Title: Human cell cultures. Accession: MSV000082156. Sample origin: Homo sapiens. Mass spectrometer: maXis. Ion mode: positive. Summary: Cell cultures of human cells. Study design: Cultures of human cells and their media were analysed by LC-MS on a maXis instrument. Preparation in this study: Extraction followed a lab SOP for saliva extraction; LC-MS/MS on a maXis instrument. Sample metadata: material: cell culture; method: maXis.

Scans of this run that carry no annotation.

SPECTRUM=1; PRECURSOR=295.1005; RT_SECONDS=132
Peak, mz, Intensity
1, 120.046, 203
2, 160.044, 444
3, 176.070, 340
4, 183.107, 595
5, 204.107, 392
6, 204.905, 595
7, 210.879, 523
8, 221.124, 1000
9, 227.862, 340
10, 260.078, 91
11, 261.138, 451
12, 293.140, 431

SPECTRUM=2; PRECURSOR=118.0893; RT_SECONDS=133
Peak, mz, Intensity
1, 118.042, 182
2, 118.087, 1000

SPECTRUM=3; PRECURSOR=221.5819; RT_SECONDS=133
Peak, mz, Intensity
1, 102.057, 65
2, 106.042, 39
3, 108.053, 21
4, 120.044, 176
5, 130.052, 232
6, 131.051, 30
7, 148.052, 1000
8, 149.056, 30
9, 176.059, 425
10, 177.063, 35
11, 178.076, 70
12, 183.107, 22

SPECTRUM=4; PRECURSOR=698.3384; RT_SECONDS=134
Peak, mz, Intensity
1, 101.075, 245
2, 110.076, 280
3, 185.055, 344
4, 241.116, 274
5, 295.092, 627
6, 485.750, 239
7, 503.200, 242
8, 568.226, 385
9, 593.347, 257
10, 622.020, 440
11, 668.632, 303
12, 668.960, 1000
13, 670.300, 292
14, 698.334, 685

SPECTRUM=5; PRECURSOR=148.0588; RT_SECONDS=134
Peak, mz, Intensity
1, 102.053, 1000
2, 130.055, 684
3, 130.087, 147
4, 148.056, 716

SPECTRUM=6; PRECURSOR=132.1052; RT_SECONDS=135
Peak, mz, Intensity
1, 86.099, 398
2, 87.101, 190
3, 105.073, 173
4, 113.968, 171
5, 132.104, 1000

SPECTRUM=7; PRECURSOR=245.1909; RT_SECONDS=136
Peak, mz, Intensity
1, 86.099, 1000
2, 132.054, 851
3, 185.045, 648
4, 217.190, 675

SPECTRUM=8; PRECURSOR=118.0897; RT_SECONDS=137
Peak, mz, Intensity
1, 118.086, 1000
2, 118.119, 105

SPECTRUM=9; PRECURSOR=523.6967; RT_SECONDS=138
Peak, mz, Intensity
1, 160.043, 383
2, 251.126, 350
3, 263.142, 672
4, 274.970, 277
5, 384.961, 249
6, 403.192, 243
7, 445.001, 243
8, 458.701, 909
9, 459.185, 271
10, 474.705, 1000
11, 475.204, 377
12, 475.696, 264
13, 477.243, 304
14, 498.528, 237

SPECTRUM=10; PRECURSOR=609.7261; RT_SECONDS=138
Peak, mz, Intensity
1, 171.074, 394
2, 176.092, 546
3, 221.131, 428
4, 271.029, 733
5, 335.109, 470
6, 337.112, 466
7, 412.955, 394
8, 439.227, 491
9, 458.700, 619
10, 459.182, 504
11, 474.699, 1000
12, 475.686, 419
13, 511.224, 517
14, 607.699, 627

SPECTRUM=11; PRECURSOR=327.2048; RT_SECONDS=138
Peak, mz, Intensity
1, 89.069, 512
2, 98.063, 810
3, 101.062, 587
4, 111.127, 116
5, 133.088, 1000
6, 137.100, 859
7, 143.089, 504
8, 195.074, 380
9, 263.143, 851
10, 265.178, 686
11, 274.996, 264
12, 283.169, 554
13, 300.113, 355
14, 311.795, 901

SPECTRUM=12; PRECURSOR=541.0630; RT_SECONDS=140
Peak, mz, Intensity
1, 156.013, 364
2, 212.091, 64
3, 220.086, 54
4, 221.130, 65
5, 271.032, 1000
6, 272.040, 101
7, 331.976, 59
8, 333.688, 56
9, 335.112, 73
10, 406.166, 68
11, 442.485, 88
12, 485.242, 68
13, 489.682, 66
14, 538.667, 75

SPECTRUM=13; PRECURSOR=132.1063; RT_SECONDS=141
Peak, mz, Intensity
1, 86.096, 403
2, 132.103, 1000

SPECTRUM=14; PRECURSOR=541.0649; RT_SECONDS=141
Peak, mz, Intensity
1, 91.056, 72
2, 92.048, 112
3, 156.010, 167
4, 263.150, 140
5, 271.031, 1000
6, 272.036, 194
7, 273.028, 137
8, 310.135, 96
9, 320.124, 98
10, 332.877, 81
11, 418.168, 76
12, 426.958, 69
13, 457.139, 66
14, 498.478, 100

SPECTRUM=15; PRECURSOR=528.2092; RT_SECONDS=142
Peak, mz, Intensity
1, 120.084, 64
2, 140.072, 1000
3, 160.044, 214
4, 176.093, 199
5, 194.105, 609
6, 217.071, 113
7, 220.044, 155
8, 271.038, 104
9, 335.105, 158
10, 336.114, 156
11, 351.156, 874
12, 352.159, 104
13, 369.167, 296
14, 510.192, 141

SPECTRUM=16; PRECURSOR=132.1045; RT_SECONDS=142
Peak, mz, Intensity
1, 86.097, 386
2, 87.095, 133
3, 100.811, 22
4, 109.514, 151
5, 132.102, 1000

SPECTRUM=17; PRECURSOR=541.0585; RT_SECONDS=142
Peak, mz, Intensity
1, 108.054, 46
2, 135.049, 48
3, 156.013, 397
4, 203.104, 47
5, 271.031, 1000
6, 272.037, 64
7, 273.036, 192
8, 303.148, 47
9, 352.139, 77
10, 359.186, 50
11, 394.175, 58
12, 395.483, 82
13, 407.023, 50
14, 448.201, 64

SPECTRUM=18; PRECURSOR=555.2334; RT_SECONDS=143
Peak, mz, Intensity
1, 217.065, 160
2, 220.052, 121
3, 221.128, 284
4, 230.152, 139
5, 247.103, 1000
6, 248.136, 134
7, 263.137, 132
8, 274.982, 147
9, 376.144, 129
10, 396.195, 387
11, 473.201, 136
12, 477.243, 195
13, 489.035, 126
14, 511.233, 187

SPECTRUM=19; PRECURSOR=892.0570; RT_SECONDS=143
Peak, mz, Intensity
1, 156.010, 115
2, 243.943, 53
3, 248.984, 53
4, 271.034, 608
5, 272.027, 45
6, 273.036, 70
7, 293.024, 49
8, 331.955, 54
9, 470.735, 56
10, 540.011, 64
11, 622.027, 1000
12, 623.037, 195
13, 624.043, 58
14, 645.472, 44

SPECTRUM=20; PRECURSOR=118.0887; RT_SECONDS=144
Peak, mz, Intensity
1, 118.015, 250
2, 118.035, 224
3, 118.055, 175
4, 118.087, 1000

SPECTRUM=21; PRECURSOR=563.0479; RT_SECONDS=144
Peak, mz, Intensity
1, 145.047, 56
2, 195.063, 70
3, 268.098, 73
4, 270.954, 62
5, 271.033, 65
6, 274.018, 69
7, 293.014, 1000
8, 293.164, 60
9, 293.190, 54
10, 294.010, 167
11, 295.029, 188
12, 311.028, 87
13, 312.033, 67
14, 435.953, 50

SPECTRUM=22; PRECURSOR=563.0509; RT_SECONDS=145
Peak, mz, Intensity
1, 84.083, 40
2, 147.074, 27
3, 246.118, 28
4, 293.014, 1000
5, 293.102, 24
6, 293.128, 22
7, 294.015, 112
8, 295.011, 183
9, 303.242, 21
10, 311.026, 89
11, 364.069, 27
12, 493.705, 47
13, 511.127, 27

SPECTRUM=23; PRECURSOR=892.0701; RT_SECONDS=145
Peak, mz, Intensity
1, 156.013, 118
2, 186.961, 63
3, 271.033, 668
4, 272.029, 68
5, 273.031, 90
6, 290.923, 48
7, 329.961, 71
8, 512.950, 51
9, 515.233, 42
10, 540.016, 143
11, 558.019, 52
12, 622.029, 1000
13, 623.022, 193
14, 679.303, 42

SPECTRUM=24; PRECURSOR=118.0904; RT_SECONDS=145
Peak, mz, Intensity
1, 118.068, 306
2, 118.088, 1000
3, 118.395, 76
4, 118.513, 69

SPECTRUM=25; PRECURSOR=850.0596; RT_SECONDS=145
Peak, mz, Intensity
1, 173.008, 135
2, 220.963, 113
3, 308.989, 124
4, 605.301, 125
5, 644.498, 119
6, 653.328, 117
7, 675.971, 102
8, 722.796, 102
9, 808.011, 1000
10, 808.992, 305
11, 810.360, 103
12, 829.028, 142
13, 848.142, 180
14, 850.050, 307

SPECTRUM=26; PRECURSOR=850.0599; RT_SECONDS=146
Peak, mz, Intensity
1, 127.043, 218
2, 227.929, 184
3, 264.147, 194
4, 393.949, 189
5, 399.129, 223
6, 539.985, 181
7, 543.959, 414
8, 634.020, 235
9, 655.980, 274
10, 675.984, 221
11, 680.363, 238
12, 808.000, 1000
13, 809.005, 189
14, 850.051, 588

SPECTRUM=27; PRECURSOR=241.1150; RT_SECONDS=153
Peak, mz, Intensity
1, 84.084, 171
2, 91.054, 222
3, 107.084, 157
4, 114.037, 145
5, 129.106, 143
6, 130.086, 427
7, 141.105, 337
8, 142.036, 187
9, 160.043, 1000
10, 193.145, 168
11, 204.137, 208
12, 217.065, 253
13, 220.034, 208
14, 223.134, 145

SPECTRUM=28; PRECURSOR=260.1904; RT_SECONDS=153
Peak, mz, Intensity
1, 85.026, 802
2, 181.121, 552
3, 202.111, 474
4, 236.993, 500
5, 242.137, 388
6, 243.088, 991
7, 243.224, 457
8, 244.147, 802
9, 258.175, 1000

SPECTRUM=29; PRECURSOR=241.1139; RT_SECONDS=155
Peak, mz, Intensity
1, 84.078, 185
2, 92.060, 167
3, 119.089, 202
4, 130.087, 204
5, 132.096, 146
6, 147.112, 252
7, 160.046, 1000
8, 161.047, 96
9, 168.116, 230
10, 204.132, 135
11, 213.979, 196
12, 217.070, 768
13, 220.043, 265
14, 225.047, 150

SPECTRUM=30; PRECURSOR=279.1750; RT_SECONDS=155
Peak, mz, Intensity
1, 86.099, 1000
2, 120.078, 442
3, 124.122, 332
4, 143.077, 161
5, 160.931, 382
6, 171.130, 447
7, 206.094, 422
8, 232.115, 191
9, 233.123, 287
10, 234.047, 156
11, 258.162, 583
12, 261.019, 437
